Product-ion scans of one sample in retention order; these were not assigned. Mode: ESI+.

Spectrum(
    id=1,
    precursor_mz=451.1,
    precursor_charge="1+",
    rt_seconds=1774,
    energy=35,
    data={333.8: 4, 350.9: 5, 351.8: 7, 364.8: 81, 365.8: 30, 378.8: 23, 379.8: 4, 382.8: 15, 406.6: 6, 408.9: 3, 409.7: 100, 410.8: 14, 423.7: 9, 427.6: 6}
)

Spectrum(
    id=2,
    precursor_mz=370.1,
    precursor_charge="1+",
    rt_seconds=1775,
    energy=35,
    data={227.0: 21, 271.0: 37, 271.9: 5, 272.1: 4, 284.0: 20, 285.0: 5, 299.1: 42, 300.1: 8, 308.2: 4, 324.9: 4, 326.1: 100, 327.0: 15, 343.0: 50, 344.0: 7}
)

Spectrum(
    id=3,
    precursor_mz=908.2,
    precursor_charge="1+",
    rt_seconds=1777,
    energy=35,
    data={476.1: 36, 477.0: 9, 477.3: 5, 705.0: 5, 705.2: 4, 706.1: 2, 762.1: 100, 763.1: 41, 764.1: 12, 833.1: 3, 851.1: 7}
)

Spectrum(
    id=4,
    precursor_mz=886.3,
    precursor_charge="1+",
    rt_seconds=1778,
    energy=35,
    data={273.8: 25, 286.9: 11, 287.1: 8, 291.9: 24, 432.8: 13, 433.0: 11, 453.8: 100, 594.6: 7, 594.9: 16, 829.8: 5, 841.6: 5, 863.8: 5, 866.6: 6, 867.5: 6}
)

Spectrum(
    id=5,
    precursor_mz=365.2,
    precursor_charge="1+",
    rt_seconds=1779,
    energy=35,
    data={126.9: 4, 144.9: 2, 230.8: 21, 231.7: 2, 248.7: 56, 249.8: 5, 297.0: 4, 302.9: 5, 320.5: 51, 321.5: 4, 321.9: 3, 347.0: 2, 348.0: 100, 349.1: 10}
)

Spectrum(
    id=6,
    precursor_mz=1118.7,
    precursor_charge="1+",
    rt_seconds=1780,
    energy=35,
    data={514.7: 36, 810.2: 38, 810.9: 71, 829.9: 50, 926.0: 43, 973.0: 61, 1003.9: 35, 1030.6: 34, 1036.3: 31, 1097.1: 100, 1101.0: 68, 1101.2: 95, 1101.6: 43, 1103.3: 49}
)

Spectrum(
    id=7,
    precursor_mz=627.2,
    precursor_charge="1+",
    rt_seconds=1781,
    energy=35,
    data={319.0: 38, 320.0: 3, 320.2: 3, 439.8: 3, 464.9: 100, 465.9: 15, 481.0: 3, 581.0: 2, 608.0: 3, 609.2: 3, 610.3: 2}
)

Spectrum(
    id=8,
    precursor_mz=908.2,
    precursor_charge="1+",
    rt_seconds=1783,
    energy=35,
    data={401.1: 2, 476.1: 39, 477.1: 8, 705.2: 4, 762.1: 100, 763.1: 36, 764.1: 7, 851.0: 5, 852.2: 3}
)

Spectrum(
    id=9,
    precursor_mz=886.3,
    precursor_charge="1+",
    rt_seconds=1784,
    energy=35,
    data={273.9: 31, 287.0: 19, 291.9: 24, 361.0: 5, 432.9: 15, 453.8: 100, 594.6: 14, 594.9: 14, 740.0: 4, 829.2: 6, 829.3: 4, 836.8: 5, 865.9: 3, 866.8: 5}
)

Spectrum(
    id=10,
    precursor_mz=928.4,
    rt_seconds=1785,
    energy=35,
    data={845.5: 72, 896.1: 74, 900.8: 100, 904.8: 67, 905.4: 88, 909.4: 96, 910.0: 73, 910.1: 81, 912.1: 83, 912.4: 100, 912.9: 90, 915.4: 74}
)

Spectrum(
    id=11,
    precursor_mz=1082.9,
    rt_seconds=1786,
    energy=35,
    data={1039.1: 54, 1041.8: 100, 1046.2: 47, 1052.6: 48, 1055.4: 58, 1058.4: 90, 1060.9: 52, 1061.4: 70, 1061.5: 68, 1064.1: 52, 1065.6: 42, 1068.3: 47, 1069.3: 59}
)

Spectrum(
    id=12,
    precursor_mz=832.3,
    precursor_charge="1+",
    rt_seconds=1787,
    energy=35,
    data={251.0: 8, 279.0: 17, 291.0: 13, 311.1: 100, 323.1: 71, 325.1: 11, 340.9: 92, 472.9: 8, 490.8: 8, 502.8: 59, 633.9: 7, 634.8: 81, 815.0: 8, 815.3: 7}
)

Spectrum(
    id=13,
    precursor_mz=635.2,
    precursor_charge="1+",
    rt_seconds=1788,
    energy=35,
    data={216.8: 4, 251.2: 5, 279.0: 9, 291.1: 18, 311.0: 49, 312.1: 5, 323.0: 100, 324.1: 10, 325.0: 6, 340.9: 30, 365.2: 4, 442.9: 4, 472.9: 4, 562.2: 4}
)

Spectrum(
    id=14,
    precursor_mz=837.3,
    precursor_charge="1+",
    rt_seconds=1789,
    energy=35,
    data={317.0: 16, 469.0: 10, 543.0: 11, 627.1: 19, 628.1: 3, 629.1: 3, 657.1: 17, 657.9: 4, 658.1: 7, 659.1: 100, 660.1: 36, 661.1: 6, 717.2: 5, 777.3: 4}
)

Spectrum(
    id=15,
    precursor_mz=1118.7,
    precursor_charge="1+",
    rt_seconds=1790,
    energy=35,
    data={936.7: 50, 1022.3: 36, 1059.8: 49, 1080.3: 60, 1088.3: 65, 1093.0: 31, 1095.7: 74, 1096.8: 43, 1097.0: 43, 1099.4: 48, 1101.3: 97, 1102.2: 100, 1104.6: 47, 1106.1: 46}
)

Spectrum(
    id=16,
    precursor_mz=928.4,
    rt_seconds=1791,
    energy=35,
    data={890.5: 35, 895.3: 33, 900.6: 41, 903.4: 71, 904.7: 45, 905.3: 72, 906.8: 35, 907.2: 65, 908.0: 60, 909.2: 34, 909.8: 100, 912.0: 82, 914.2: 35}
)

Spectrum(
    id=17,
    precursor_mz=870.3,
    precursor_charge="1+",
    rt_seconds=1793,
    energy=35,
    data={257.9: 23, 275.9: 16, 276.2: 9, 433.0: 9, 437.9: 100, 706.9: 8, 796.8: 9, 809.2: 8, 809.9: 10, 823.2: 10, 829.9: 17, 852.5: 30, 853.1: 8, 853.3: 14}
)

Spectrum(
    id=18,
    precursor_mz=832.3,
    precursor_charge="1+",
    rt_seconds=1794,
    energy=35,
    data={251.1: 10, 279.1: 22, 291.0: 8, 311.1: 77, 311.9: 7, 323.1: 61, 324.9: 6, 340.9: 100, 472.8: 12, 490.6: 7, 502.9: 46, 634.9: 74, 786.7: 6, 813.2: 6}
)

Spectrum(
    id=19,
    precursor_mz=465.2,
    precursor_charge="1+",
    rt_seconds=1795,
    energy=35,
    data={303.0: 100, 304.0: 14}
)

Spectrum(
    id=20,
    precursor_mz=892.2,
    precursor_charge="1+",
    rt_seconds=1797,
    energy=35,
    data={460.1: 39, 461.1: 9, 746.1: 100, 747.1: 35, 748.1: 8}
)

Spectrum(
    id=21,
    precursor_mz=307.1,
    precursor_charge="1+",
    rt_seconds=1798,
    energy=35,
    data={174.9: 8, 201.8: 10, 202.9: 3, 208.0: 4, 208.9: 4, 243.9: 25, 245.0: 7, 261.0: 24, 261.9: 4, 265.9: 19, 270.9: 2, 279.9: 31, 289.0: 100, 290.0: 16}
)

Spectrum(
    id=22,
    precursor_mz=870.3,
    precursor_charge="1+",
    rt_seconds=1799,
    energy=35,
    data={257.9: 44, 276.0: 26, 437.9: 100, 562.1: 33, 563.1: 55, 707.9: 30, 822.9: 22, 832.9: 26, 852.0: 28, 852.3: 51, 852.6: 22, 852.8: 21, 853.4: 31, 853.6: 23}
)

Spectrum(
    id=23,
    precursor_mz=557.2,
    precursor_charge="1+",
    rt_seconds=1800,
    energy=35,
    data={244.0: 8, 261.8: 15, 341.1: 5, 377.8: 47, 378.6: 3, 462.1: 4, 462.3: 4, 471.5: 9, 509.9: 5, 511.0: 4, 520.6: 10, 520.8: 10, 540.0: 100, 541.0: 15}
)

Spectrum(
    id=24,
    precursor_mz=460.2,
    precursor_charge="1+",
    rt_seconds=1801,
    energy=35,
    data={165.0: 86, 165.8: 3, 232.9: 3, 262.8: 92, 263.9: 3, 280.7: 100, 281.7: 2, 424.3: 2, 424.7: 3, 425.0: 3, 440.7: 2, 442.2: 3, 442.6: 4}
)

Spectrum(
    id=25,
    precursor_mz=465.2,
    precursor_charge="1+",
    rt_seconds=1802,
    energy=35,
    data={303.0: 100, 304.0: 15}
)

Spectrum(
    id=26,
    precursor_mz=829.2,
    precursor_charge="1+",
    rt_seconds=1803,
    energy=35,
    data={240.8: 2, 287.0: 100, 433.0: 96, 579.1: 2, 583.3: 4, 594.9: 3, 666.0: 2, 701.4: 2, 782.5: 2, 811.0: 3}
)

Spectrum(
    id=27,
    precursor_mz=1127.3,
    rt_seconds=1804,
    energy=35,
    data={433.0: 6, 996.5: 7, 1039.5: 5, 1040.6: 2, 1063.5: 2, 1066.6: 11, 1067.5: 100, 1068.6: 19, 1069.6: 4, 1097.5: 4, 1107.6: 27, 1108.5: 6, 1108.7: 6, 1110.4: 2}
)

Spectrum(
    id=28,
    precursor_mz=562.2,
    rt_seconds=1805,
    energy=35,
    data={282.1: 22, 400.0: 91, 401.0: 16, 401.3: 11, 428.1: 11, 446.1: 100, 447.1: 18, 474.1: 54, 474.4: 44, 474.7: 52, 475.1: 35, 475.5: 37, 512.5: 11, 544.0: 14}
)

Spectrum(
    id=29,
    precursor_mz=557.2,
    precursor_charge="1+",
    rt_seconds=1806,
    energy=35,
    data={226.0: 2, 244.0: 11, 261.8: 11, 262.7: 3, 377.8: 51, 378.8: 6, 394.8: 2, 456.5: 2, 462.0: 3, 462.2: 3, 503.0: 2, 540.0: 100, 541.0: 19, 546.6: 3}
)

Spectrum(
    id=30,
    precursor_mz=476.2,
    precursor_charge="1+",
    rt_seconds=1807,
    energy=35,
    data={161.0: 19, 193.0: 100}
)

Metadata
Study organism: Lotus japonicus
MS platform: LTQ-FT (Thermo Fisher Scientific)
This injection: tissue: stem; ecotype: MG-20; organism: Lotus japonicus
Title: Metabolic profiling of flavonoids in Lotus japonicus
